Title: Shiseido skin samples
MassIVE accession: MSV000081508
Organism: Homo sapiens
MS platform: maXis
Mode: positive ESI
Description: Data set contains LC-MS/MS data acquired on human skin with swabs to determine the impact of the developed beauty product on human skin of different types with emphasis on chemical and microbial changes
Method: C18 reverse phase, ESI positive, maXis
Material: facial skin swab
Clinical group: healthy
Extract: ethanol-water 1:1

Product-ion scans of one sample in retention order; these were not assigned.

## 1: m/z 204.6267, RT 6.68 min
[[93.0669, 9] [94.0289, 14] [95.0891, 17] [97.1038, 16] [98.9736, 9] [111.0915, 7] [121.0953, 10] [131.0023, 27] [134.9706, 6] [135.1160, 23] [149.0119, 61] [149.0427, 13] [150.1663, 9] [153.0033, 7] [167.0255, 100] [168.0239, 25] [168.0861, 17] [168.1947, 5] [169.1589, 27] [177.1651, 8] [184.1062, 11] [185.0336, 29] [187.1155, 4] [193.1183, 31] [194.1233, 6] [202.1195, 32] [203.0941, 7]]

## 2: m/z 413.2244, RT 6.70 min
[[161.0249, 4] [175.0428, 4] [293.1793, 42] [294.1804, 5] [297.2124, 4] [303.1800, 4] [311.1905, 85] [312.1911, 22] [315.2283, 6] [320.8782, 4] [321.1523, 5] [329.2022, 70] [330.2001, 15] [333.2250, 5] [351.2607, 7] [354.2891, 5] [367.2145, 42] [367.7263, 5] [368.2175, 12] [377.1707, 4] [385.2262, 23] [386.2338, 10] [387.9847, 5] [395.1707, 12] [396.1895, 5] [397.2605, 4] [405.9567, 5] [413.2219, 100]]

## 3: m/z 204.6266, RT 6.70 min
[[77.0394, 5] [95.0875, 22] [96.0930, 7] [98.9748, 14] [107.0845, 8] [111.0787, 7] [112.9879, 4] [113.0254, 7] [121.0976, 8] [123.1140, 9] [131.0017, 45] [135.1264, 7] [139.1127, 6] [141.1299, 10] [149.0131, 45] [149.1895, 7] [167.0228, 100] [169.1618, 14] [178.1658, 5] [184.1167, 11] [185.0329, 41] [186.8693, 6] [189.1035, 7] [193.1175, 21] [194.1277, 11] [200.9456, 8] [202.1235, 18] [203.1225, 8]]

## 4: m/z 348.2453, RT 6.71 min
[[112.0286, 41] [151.1477, 12] [202.1022, 10] [223.0460, 44] [230.9444, 17] [237.2251, 19] [238.2230, 15] [254.8766, 10] [271.0110, 23] [273.1801, 16] [275.1990, 12] [275.8459, 25] [290.9101, 17] [293.1788, 36] [294.1830, 14] [300.0752, 15] [300.9119, 19] [302.8878, 11] [305.1368, 10] [310.9524, 13] [311.1880, 48] [311.2505, 10] [329.1996, 100] [329.2378, 12] [332.8887, 18] [333.1127, 15] [346.2698, 14] [348.2432, 75]]

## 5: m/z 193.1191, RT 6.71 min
[[100.9900, 23] [121.1061, 47] [123.1156, 39] [131.0021, 23] [149.0099, 43] [153.1296, 16] [163.1481, 21] [167.0270, 100] [174.0926, 39] [174.9711, 55] [175.9775, 6] [176.9716, 24] [185.0332, 26] [193.1159, 73]]

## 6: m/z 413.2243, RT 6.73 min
[[111.0450, 8] [175.0932, 9] [242.1221, 9] [246.2251, 7] [265.1510, 7] [286.1363, 9] [293.1746, 36] [294.1873, 13] [311.1891, 85] [311.2600, 6] [312.1871, 13] [315.2013, 9] [322.7134, 9] [327.1815, 7] [329.1983, 53] [333.1231, 7] [333.2282, 7] [367.0363, 10] [367.2128, 45] [368.2814, 9] [368.8940, 6] [377.1941, 7] [379.1637, 6] [385.2285, 12] [392.0177, 6] [397.1693, 6] [408.2386, 7] [413.2221, 100]]

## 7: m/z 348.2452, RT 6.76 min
[[108.0888, 4] [109.1020, 3] [111.0803, 7] [116.9848, 3] [123.1136, 3] [125.0965, 6] [137.1330, 3] [149.1337, 3] [167.0232, 3] [176.0712, 4] [185.0348, 4] [219.2132, 6] [223.0495, 21] [237.2171, 4] [238.2414, 3] [252.8582, 3] [273.1349, 4] [275.1743, 5] [279.8850, 3] [293.1765, 25] [311.1877, 100] [311.2516, 6] [312.1969, 5] [312.2564, 3] [329.2014, 52] [330.2007, 6] [336.7587, 3] [348.2417, 84]]

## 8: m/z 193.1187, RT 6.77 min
[[97.0997, 12] [98.9755, 5] [112.9917, 25] [116.9995, 42] [131.0042, 52] [135.1228, 17] [149.0101, 73] [151.1002, 23] [151.9606, 12] [153.0070, 24] [158.9660, 19] [166.0012, 41] [167.0235, 100] [174.9740, 98] [175.9703, 36] [184.1133, 25] [185.0320, 40] [193.1171, 71]]

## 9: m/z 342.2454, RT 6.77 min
[[95.0895, 13] [112.0302, 20] [127.1116, 7] [135.1190, 16] [223.0469, 26] [223.1465, 7] [230.1264, 6] [231.1360, 7] [231.2122, 6] [237.2208, 7] [272.8842, 6] [281.1799, 8] [288.0864, 8] [293.1745, 13] [299.2473, 6] [311.1914, 50] [311.2649, 9] [312.1941, 31] [312.8988, 8] [313.1847, 13] [317.2025, 25] [329.2014, 19] [330.1512, 7] [335.2243, 6] [338.2220, 6] [340.1571, 7] [340.2585, 11] [342.2425, 100]]

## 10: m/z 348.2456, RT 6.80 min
[[121.1038, 41] [204.1500, 52] [229.0747, 46] [237.2218, 32] [238.2219, 42] [244.8848, 54] [260.9236, 72] [277.8617, 55] [280.8865, 47] [288.8946, 44] [291.1638, 32] [308.9054, 36] [311.1922, 100] [314.3167, 25] [319.8893, 59] [329.1965, 18] [330.2580, 60] [330.3958, 57] [332.2603, 15] [338.2402, 57] [346.6955, 8]]

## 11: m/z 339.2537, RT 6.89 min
[[85.0990, 6] [86.0963, 3] [189.0838, 8] [199.1642, 2] [199.1827, 1] [207.0937, 2] [215.0609, 4] [235.1418, 2] [237.0667, 5] [261.0980, 2] [263.0792, 12] [268.1932, 6] [279.0908, 6] [297.2039, 4] [301.8570, 6] [303.1938, 9] [316.1462, 3] [317.1469, 4] [321.3912, 5] [323.1905, 3] [323.2590, 5] [334.9801, 4] [337.1031, 2] [337.2171, 5] [337.2838, 3] [337.6939, 7] [339.2494, 100]]

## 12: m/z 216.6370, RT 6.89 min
[[93.0823, 6] [100.9906, 24] [110.1060, 19] [115.0778, 32] [131.0024, 19] [149.0120, 85] [167.0265, 100] [170.1044, 30] [174.9731, 28] [183.1157, 40] [192.1146, 10] [195.0686, 35] [197.1182, 40] [197.9846, 28] [198.0867, 37] [200.1985, 38] [203.0832, 4] [213.0792, 28] [215.1323, 26]]

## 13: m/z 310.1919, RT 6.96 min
[[82.9774, 9] [123.1186, 9] [163.0325, 8] [167.0204, 9] [196.0932, 12] [198.0762, 9] [199.0624, 6] [205.0866, 10] [230.9269, 8] [232.9326, 8] [234.2301, 6] [242.9363, 11] [247.2281, 7] [251.0797, 11] [255.2336, 38] [258.8947, 12] [272.8812, 8] [277.0926, 18] [281.8779, 2] [285.1838, 15] [288.1728, 9] [290.8926, 13] [298.9180, 15] [299.9002, 6] [303.1869, 22] [305.0936, 9] [306.0574, 18] [310.1899, 100]]

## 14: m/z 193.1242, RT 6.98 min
[[95.0860, 28] [97.9932, 100] [116.1054, 5] [117.9962, 27] [135.0444, 37] [139.0167, 37] [147.1200, 33] [170.9636, 52] [174.9658, 25] [176.9631, 10]]

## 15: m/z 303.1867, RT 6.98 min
[[231.0881, 1] [251.1840, 3] [258.2299, 2] [267.1646, 9] [269.1657, 2] [269.1886, 2] [282.0200, 3] [285.1725, 23] [285.2690, 4] [285.3111, 1] [286.1790, 4] [290.7447, 1] [292.9590, 4] [295.1180, 3] [301.1378, 2] [303.1845, 100]]

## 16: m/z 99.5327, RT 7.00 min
[[88.0239, 90] [90.5268, 100] [93.1263, 58] [97.0267, 74] [97.5235, 22]]

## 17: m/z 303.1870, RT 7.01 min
[[167.1440, 29] [174.0564, 30] [176.0801, 41] [193.9472, 39] [242.0645, 28] [244.1228, 45] [255.1534, 15] [256.8939, 28] [285.1745, 27] [303.1913, 100]]

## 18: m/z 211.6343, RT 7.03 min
[[81.0702, 35] [131.0041, 100] [136.1219, 37] [149.0125, 84] [167.0185, 31] [185.0231, 20] [186.0358, 27] [188.9840, 25] [192.9657, 18] [193.0942, 24] [200.1237, 49]]

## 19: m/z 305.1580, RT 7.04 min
[[234.9121, 9] [267.0837, 7] [271.9183, 4] [285.2768, 4] [286.9170, 5] [296.9418, 4] [300.6854, 2] [305.1588, 100]]

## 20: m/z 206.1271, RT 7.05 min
[[98.9733, 26] [130.9907, 26] [149.0148, 40] [167.0254, 100] [170.9606, 5] [183.9476, 38] [188.9673, 16] [197.1147, 47] [206.1231, 47]]

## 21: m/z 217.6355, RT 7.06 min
[[103.8747, 9] [131.0009, 78] [149.0143, 80] [151.0932, 56] [167.0225, 36] [174.0606, 56] [188.8900, 9] [202.1916, 21] [206.1285, 76] [215.1338, 100]]

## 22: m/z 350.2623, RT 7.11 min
[[95.0888, 22] [97.0225, 10] [112.0277, 27] [131.0006, 9] [149.0059, 10] [157.9204, 9] [165.0234, 11] [167.0239, 9] [212.9661, 13] [223.0491, 38] [224.0558, 21] [227.0405, 8] [231.1433, 18] [239.2377, 8] [239.2553, 8] [240.1523, 14] [284.8875, 11] [295.2010, 9] [311.2041, 13] [313.2755, 19] [327.1640, 14] [327.9180, 8] [328.1575, 10] [331.2194, 54] [331.2822, 12] [332.2297, 14] [334.2591, 10] [350.2588, 100]]

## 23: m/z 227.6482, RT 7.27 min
[[95.0810, 8] [96.0911, 22] [97.1005, 23] [100.9884, 10] [122.1036, 35] [131.0038, 37] [136.0116, 20] [149.0136, 60] [153.1261, 20] [155.0308, 29] [167.0192, 46] [169.1179, 16] [197.0304, 10] [203.1354, 6] [207.1329, 100] [207.8798, 9] [208.1902, 11] [209.2135, 9]]

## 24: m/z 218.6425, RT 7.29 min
[[109.0988, 19] [131.0036, 5] [135.1196, 21] [149.0255, 21] [164.8766, 12] [167.0233, 46] [178.0993, 16] [185.0357, 13] [195.0157, 20] [217.1044, 100]]

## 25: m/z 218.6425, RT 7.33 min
[[94.0784, 16] [95.0876, 31] [96.0852, 26] [98.9765, 17] [100.9926, 18] [109.1088, 27] [112.9934, 24] [113.9950, 26] [114.8560, 24] [118.8902, 7] [121.1054, 21] [131.0052, 48] [139.1113, 37] [149.0146, 100] [150.0163, 7] [167.0251, 99] [169.0220, 31] [190.1367, 15] [217.1028, 67]]

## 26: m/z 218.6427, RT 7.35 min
[[93.0699, 16] [95.0898, 17] [97.0985, 34] [100.9932, 18] [109.1035, 20] [113.1057, 24] [113.1511, 4] [121.1000, 18] [123.1362, 18] [131.0012, 100] [135.0367, 11] [149.0108, 57] [153.1237, 19] [160.0874, 13] [165.1671, 24] [167.0236, 85] [171.0172, 15] [185.0375, 34] [190.0355, 17] [198.1274, 4] [207.1345, 99] [208.1242, 16] [216.1379, 20] [217.1038, 50]]

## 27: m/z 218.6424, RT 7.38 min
[[100.9918, 20] [109.1038, 25] [119.0023, 16] [131.0121, 31] [149.0137, 50] [167.0207, 20] [167.1180, 36] [169.0181, 20] [189.1700, 25] [200.9272, 52] [207.1356, 100] [208.1313, 19] [209.0711, 16] [215.1127, 36] [216.1409, 33] [217.0789, 29] [217.1069, 80]]

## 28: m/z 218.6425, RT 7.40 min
[[149.0137, 12] [167.0148, 20] [177.9430, 22] [207.1307, 25] [210.1321, 19] [215.8644, 7] [217.0718, 12] [217.1053, 100]]

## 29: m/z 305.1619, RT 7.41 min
[[202.8920, 43] [211.0593, 53] [241.0738, 51] [256.8951, 48] [259.1214, 39] [286.2755, 31] [303.1420, 76] [303.2300, 100]]

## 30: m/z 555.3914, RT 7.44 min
[[187.1989, 1] [261.1047, 1] [283.1357, 1] [288.1509, 1] [309.2742, 1] [323.1125, 1] [349.1845, 1] [352.9451, 2] [359.1825, 1] [368.2924, 1] [403.8312, 2] [427.8336, 1] [461.7962, 1] [491.4571, 2] [508.8646, 1] [527.7974, 1] [544.3832, 1] [545.2932, 1] [551.5448, 1] [551.9736, 1] [553.2664, 1] [553.3190, 2] [553.3622, 2] [555.3867, 100]]

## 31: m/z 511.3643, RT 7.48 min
[[143.0848, 1] [205.0845, 2] [211.1005, 4] [217.1444, 4] [233.0677, 2] [253.0758, 3] [297.2736, 3] [298.1139, 5] [301.9032, 5] [339.9247, 3] [365.1503, 2] [371.8513, 7] [373.2515, 6] [401.1693, 4] [431.3780, 6] [435.8416, 6] [443.5146, 4] [451.0421, 4] [451.4973, 4] [454.9425, 4] [486.1982, 2] [494.8173, 3] [495.3966, 5] [500.3116, 5] [507.4835, 4] [508.0082, 5] [509.3465, 8] [511.3610, 100]]

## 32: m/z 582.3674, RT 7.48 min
[[87.0828, 19] [123.0713, 17] [163.1100, 13] [178.0422, 17] [261.1334, 15] [282.1341, 11] [283.2599, 18] [297.0604, 10] [297.2809, 19] [299.0904, 15] [309.2753, 29] [317.1627, 18] [372.8414, 22] [390.8596, 13] [397.7048, 16] [399.8648, 10] [460.8064, 11] [468.9149, 25] [522.8357, 11] [532.7891, 13] [537.6406, 14] [563.7346, 12] [571.3732, 15] [579.3922, 11] [579.4210, 10] [579.8522, 12] [579.8955, 14] [582.3645, 100]]

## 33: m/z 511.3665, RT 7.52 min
[[151.1153, 5] [167.0364, 7] [218.1049, 6] [228.1326, 6] [241.0799, 7] [247.9399, 4] [250.9093, 6] [259.1852, 7] [271.2600, 5] [272.2545, 4] [309.2849, 4] [311.2916, 8] [364.8323, 4] [365.1445, 6] [377.8795, 6] [418.7906, 4] [429.3039, 5] [444.7826, 4] [450.8085, 2] [490.8410, 3] [498.4944, 7] [507.5163, 9] [509.1467, 5] [509.3468, 11] [511.3619, 100]]

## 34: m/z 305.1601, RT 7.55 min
[[221.8267, 2] [253.9166, 7] [286.9133, 4] [303.1733, 5] [305.1572, 100]]

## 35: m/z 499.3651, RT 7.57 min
[[137.1334, 4] [168.0601, 3] [173.0300, 1] [238.9123, 2] [240.0990, 3] [252.9939, 3] [297.2739, 3] [311.2962, 2] [385.1173, 3] [406.7875, 2] [425.0049, 2] [433.9468, 3] [436.8688, 2] [437.1167, 2] [442.8220, 3] [472.8490, 2] [497.3506, 5] [497.8033, 1] [499.3613, 100]]

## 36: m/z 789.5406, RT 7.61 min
[[231.2009, 1] [257.1381, 1] [309.2807, 1] [314.8182, 1] [378.2395, 1] [405.3405, 1] [416.8297, 1] [417.2404, 1] [443.2019, 1] [504.2501, 1] [507.2767, 1] [531.8101, 1] [555.3162, 1] [581.3486, 1] [601.1140, 1] [657.7041, 1] [699.0960, 1] [707.7896, 1] [708.1755, 1] [717.7010, 1] [719.4715, 1] [722.4063, 1] [726.7205, 1] [762.4467, 1] [768.5576, 1] [785.7276, 1] [787.8683, 1] [789.5327, 100]]

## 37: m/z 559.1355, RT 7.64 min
[[97.1039, 13] [133.0858, 10] [188.1018, 13] [267.1864, 4] [325.3024, 7] [339.2920, 11] [355.2130, 7] [409.2746, 4] [424.7880, 8] [424.9507, 11] [439.8803, 10] [456.8494, 8] [465.2775, 6] [481.2549, 12] [489.2074, 9] [525.2938, 6] [531.7980, 7] [547.7512, 4] [555.8480, 11] [557.3450, 10] [557.4079, 12] [559.1323, 100]]

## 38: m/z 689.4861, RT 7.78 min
[[178.1121, 3] [234.9861, 2] [311.2942, 2] [339.8480, 4] [341.0107, 1] [347.1674, 3] [367.2247, 2] [371.0036, 3] [405.2050, 2] [406.2067, 2] [414.3458, 4] [456.0882, 3] [499.3108, 2] [507.7894, 2] [540.7761, 3] [615.4844, 2] [617.4114, 2] [621.8566, 4] [625.4374, 1] [643.0047, 3] [653.7177, 2] [659.4444, 3] [668.4890, 2] [672.6533, 3] [685.4547, 2] [687.4637, 5] [687.6937, 1] [689.4805, 100]]

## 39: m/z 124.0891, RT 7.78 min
[[105.0032, 12] [124.0868, 100]]

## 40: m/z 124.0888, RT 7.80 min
[[104.9903, 14] [124.0872, 100]]

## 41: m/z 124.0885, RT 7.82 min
[[123.0444, 7] [123.0901, 10] [124.0871, 100] [124.1558, 1]]

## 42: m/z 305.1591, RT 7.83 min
[[135.1207, 7] [172.9887, 5] [248.8913, 8] [263.0854, 7] [281.9069, 5] [296.1600, 6] [303.1435, 12] [305.1577, 100]]

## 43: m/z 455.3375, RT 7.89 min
[[233.0703, 1] [265.1664, 3] [289.0985, 2] [306.1988, 2] [392.8443, 3] [397.3365, 5] [403.8354, 3] [419.2541, 3] [435.8147, 2] [439.3403, 2] [443.3744, 1] [447.9393, 1] [452.4439, 1] [453.3599, 2] [455.3344, 100]]

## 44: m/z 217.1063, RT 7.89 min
[[200.9277, 24] [217.1043, 100]]

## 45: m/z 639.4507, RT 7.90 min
[[89.0622, 15] [131.0704, 7] [133.0902, 24] [135.1019, 15] [177.1093, 13] [262.8784, 11] [295.1784, 11] [328.1345, 8] [357.2034, 17] [368.8768, 9] [381.3224, 5] [480.7380, 4] [525.1143, 3] [600.7290, 12] [603.9110, 5] [605.1328, 8] [620.1873, 8] [622.6973, 9] [636.3892, 15] [639.4438, 100]]

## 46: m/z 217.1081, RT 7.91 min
[[174.1081, 26] [174.9709, 12] [210.9184, 20] [217.1075, 100]]

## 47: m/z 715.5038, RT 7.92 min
[[235.1307, 2] [267.1003, 5] [283.2568, 3] [322.2299, 2] [355.2561, 3] [359.1630, 4] [406.2355, 3] [431.4654, 1] [514.7906, 4] [517.2633, 2] [527.7434, 5] [529.9847, 6] [600.7693, 4] [606.7382, 3] [658.6899, 2] [667.4232, 3] [678.7148, 4] [680.6643, 1] [688.7008, 2] [696.7072, 4] [699.4846, 3] [708.2141, 2] [710.3552, 4] [712.5332, 1] [712.8134, 5] [713.4980, 3] [713.5378, 2] [715.4977, 100]]

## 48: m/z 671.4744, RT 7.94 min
[[275.1320, 4] [283.2586, 3] [313.0966, 3] [331.1846, 3] [361.1814, 3] [366.8206, 4] [373.2414, 3] [384.2559, 3] [417.1971, 3] [437.2346, 2] [439.3477, 2] [451.8061, 5] [504.3708, 3] [515.2932, 4] [521.7259, 3] [541.3246, 3] [584.3734, 2] [599.4075, 3] [625.3328, 3] [634.8460, 3] [637.6369, 3] [652.7318, 3] [656.7494, 3] [665.0563, 3] [669.4993, 5] [669.5461, 4] [669.9731, 6] [671.4691, 100]]

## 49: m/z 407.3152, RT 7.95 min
[[244.2983, 5] [247.0819, 20] [289.1677, 20] [305.0343, 19] [329.8902, 26] [330.8240, 20] [381.2592, 16] [388.7810, 14] [390.3396, 14] [405.2692, 13] [407.3130, 100]]

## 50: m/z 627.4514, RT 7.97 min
[[161.1207, 87] [233.1690, 100] [308.9021, 73] [313.2798, 64] [360.8682, 76] [435.2706, 64] [457.1956, 27] [474.8101, 94] [494.7844, 76] [520.7877, 69] [545.6406, 99] [550.2999, 77] [550.7772, 68] [563.7617, 17] [572.7382, 80] [578.2728, 55] [600.3887, 75] [606.4438, 77]]

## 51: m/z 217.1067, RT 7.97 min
[[90.9872, 10] [152.9580, 7] [156.9631, 11] [217.1064, 100]]
